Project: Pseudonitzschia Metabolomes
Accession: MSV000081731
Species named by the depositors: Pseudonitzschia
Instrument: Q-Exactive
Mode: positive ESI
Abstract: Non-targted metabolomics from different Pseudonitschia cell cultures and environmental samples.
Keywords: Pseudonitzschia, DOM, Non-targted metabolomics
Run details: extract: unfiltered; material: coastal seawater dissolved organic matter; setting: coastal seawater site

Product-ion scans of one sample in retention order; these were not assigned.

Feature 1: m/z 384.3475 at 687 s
>20%: [83.086 97.101 321.316 338.342]
<20%: [81.070 95.086 97.065 109.101 111.117 114.092 121.101 135.117 149.133 303.303]

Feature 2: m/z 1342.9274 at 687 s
>20%: [383.141 439.204 495.267 551.329 607.392 663.455]
<20%: [327.078]

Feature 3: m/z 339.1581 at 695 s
>20%: [142.939 339.156]

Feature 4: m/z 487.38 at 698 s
>20%: [455.350 487.377]
<20%: [142.939 367.282]

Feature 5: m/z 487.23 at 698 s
>20%: [455.350 487.232]
<20%: [142.939 367.284]

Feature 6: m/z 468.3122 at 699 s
>20%: [94.026 144.009 397.275 468.311]

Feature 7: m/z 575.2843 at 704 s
>20%: [575.285]
<20%: [142.939 265.104 371.163 439.152 455.336 495.330]

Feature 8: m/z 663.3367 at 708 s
>20%: [663.336]
<20%: [130.842 142.939 483.752 495.265 543.389 632.125]

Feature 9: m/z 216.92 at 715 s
>20%: [80.948 90.977]

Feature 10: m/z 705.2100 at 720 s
>20%: [91.057 167.056 285.007 287.007 299.060 300.063 301.059 355.072 356.071 357.068 358.069 360.027 361.026 362.029]

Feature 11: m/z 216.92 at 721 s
>20%: [80.948 90.977]

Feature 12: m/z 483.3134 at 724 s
>20%: [159.009 397.275 483.312]
<20%: [347.293]

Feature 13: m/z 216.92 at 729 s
>20%: [80.948 90.977]

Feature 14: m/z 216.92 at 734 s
>20%: [80.948 90.977]

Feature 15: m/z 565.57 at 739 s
>20%: [281.295 282.279 309.326 310.310]
<20%: [299.306 327.337]

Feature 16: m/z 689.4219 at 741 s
>20%: [621.435]
<20%: [90.977 271.164 273.181 435.234]

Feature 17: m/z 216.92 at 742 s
>20%: [80.948 90.977]

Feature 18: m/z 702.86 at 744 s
>20%: [90.977 158.964 226.952 362.927]
<20%: [294.939 430.914]

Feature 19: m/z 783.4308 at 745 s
>20%: [555.222 783.430]
<20%: [270.986 273.180 329.029]

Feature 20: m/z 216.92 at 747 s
>20%: [80.948 90.977]

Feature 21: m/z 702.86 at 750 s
>20%: [90.977 158.965 226.952]
<20%: [294.938 362.927 430.916]

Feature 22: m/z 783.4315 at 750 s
>20%: [555.223 783.432]
<20%: [270.986 273.181 329.028 555.138]

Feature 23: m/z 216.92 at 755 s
>20%: [80.948 90.977]

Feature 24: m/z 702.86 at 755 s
>20%: [90.977 158.964 226.952 362.927]
<20%: [430.915]

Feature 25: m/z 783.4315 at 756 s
>20%: [555.222 783.431]
<20%: [270.985 273.181 329.028]

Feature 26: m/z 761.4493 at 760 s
>20%: [535.434]
<20%: [226.952 325.235 551.250]

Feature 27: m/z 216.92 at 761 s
>20%: [80.948 90.977]

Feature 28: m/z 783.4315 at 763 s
>20%: [555.222 783.431]
<20%: [270.985 273.181 329.028]

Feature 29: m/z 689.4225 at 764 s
>20%: [273.181 435.233 621.435]
<20%: [90.977 225.035 271.165]

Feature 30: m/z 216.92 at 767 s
>20%: [80.948 90.977]

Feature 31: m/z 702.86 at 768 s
>20%: [90.977 158.964 226.952]
<20%: [294.938 362.927 430.917]

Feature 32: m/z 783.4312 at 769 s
>20%: [555.221 783.432]
<20%: [270.987 273.179 329.028]

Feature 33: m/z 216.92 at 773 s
>20%: [80.948 90.977]

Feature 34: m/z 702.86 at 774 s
>20%: [90.977 158.964 226.952 362.927]
<20%: [294.939 430.914]

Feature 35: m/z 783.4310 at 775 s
>20%: [555.223 783.431]
<20%: [270.986 273.180 329.029]

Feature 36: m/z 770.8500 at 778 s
>20%: [90.977 158.965 226.952 362.927]
<20%: [294.938 430.914]

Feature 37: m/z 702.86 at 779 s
>20%: [90.977 158.964 226.952 362.927]
<20%: [294.938 430.914]

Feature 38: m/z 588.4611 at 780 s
>20%: [588.463]
<20%: [78.098 80.948 90.977 216.924 281.296 348.252 474.313]

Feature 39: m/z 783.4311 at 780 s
>20%: [555.222 783.431]
<20%: [270.986 273.181 329.028]

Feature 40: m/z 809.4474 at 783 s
>20%: [555.223 581.237 583.434 809.447]
<20%: [182.970 198.965 270.986 273.181 288.997 299.196 329.029 373.234]

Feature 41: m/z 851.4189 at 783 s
>20%: [555.223 783.432]
<20%: [270.986 329.029]

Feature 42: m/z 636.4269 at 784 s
>20%: [90.977 158.964 226.952 227.956 228.956 636.434]
<20%: [159.968 160.969 602.829 622.344 622.548 622.741 625.184 625.345]

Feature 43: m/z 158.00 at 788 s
>20%: [97.008 106.992 125.003]
<20%: [78.997]

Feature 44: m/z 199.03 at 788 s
>20%: [106.992 125.003 158.003 176.013]
<20%: [78.997 97.008 188.973]

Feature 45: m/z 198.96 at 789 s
>20%: [97.008 106.992 125.002 158.003 176.013]
<20%: [78.997 188.973]

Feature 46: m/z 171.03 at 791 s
>20%: [97.008 120.024 130.008 148.019]
<20%: [78.997]

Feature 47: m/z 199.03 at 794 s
>20%: [97.008 106.992 125.003 158.003 176.014]
<20%: [78.997 188.973]

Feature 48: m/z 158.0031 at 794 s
>20%: [97.008 106.992 125.003]
<20%: [78.997]

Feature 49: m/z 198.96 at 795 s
>20%: [97.008 106.992 125.003 158.003 176.013]
<20%: [78.997 188.973]

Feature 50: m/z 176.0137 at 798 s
>20%: [97.008 106.992 125.003 158.003]
<20%: [78.997 148.019 166.029 176.014]

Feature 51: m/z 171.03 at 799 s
>20%: [97.008 120.024 130.008 148.019]
<20%: [78.997]

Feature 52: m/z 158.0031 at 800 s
>20%: [97.008 106.992 125.003]
<20%: [78.997]

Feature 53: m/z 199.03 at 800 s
>20%: [106.992 125.003 158.003 176.014]
<20%: [78.997 97.008 188.973]

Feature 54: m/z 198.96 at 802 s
>20%: [106.992 125.003 158.003 176.014]
<20%: [78.997 97.008 188.973]

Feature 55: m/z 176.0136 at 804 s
>20%: [97.008 106.992 125.003 158.003]
<20%: [78.997 148.019 166.029 176.014]

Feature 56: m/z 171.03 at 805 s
>20%: [97.008 120.024 130.008 148.019]
<20%: [78.997]

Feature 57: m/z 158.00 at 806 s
>20%: [97.008 106.992 125.003]
<20%: [78.997]

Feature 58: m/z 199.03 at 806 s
>20%: [106.992 125.003 158.003 176.014]
<20%: [97.008 188.973]

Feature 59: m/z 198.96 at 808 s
>20%: [106.992 125.003 158.003 176.014]
<20%: [97.008 188.973]

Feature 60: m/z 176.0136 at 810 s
>20%: [97.008 106.992 125.003 158.003]
<20%: [78.997 148.019 176.014]
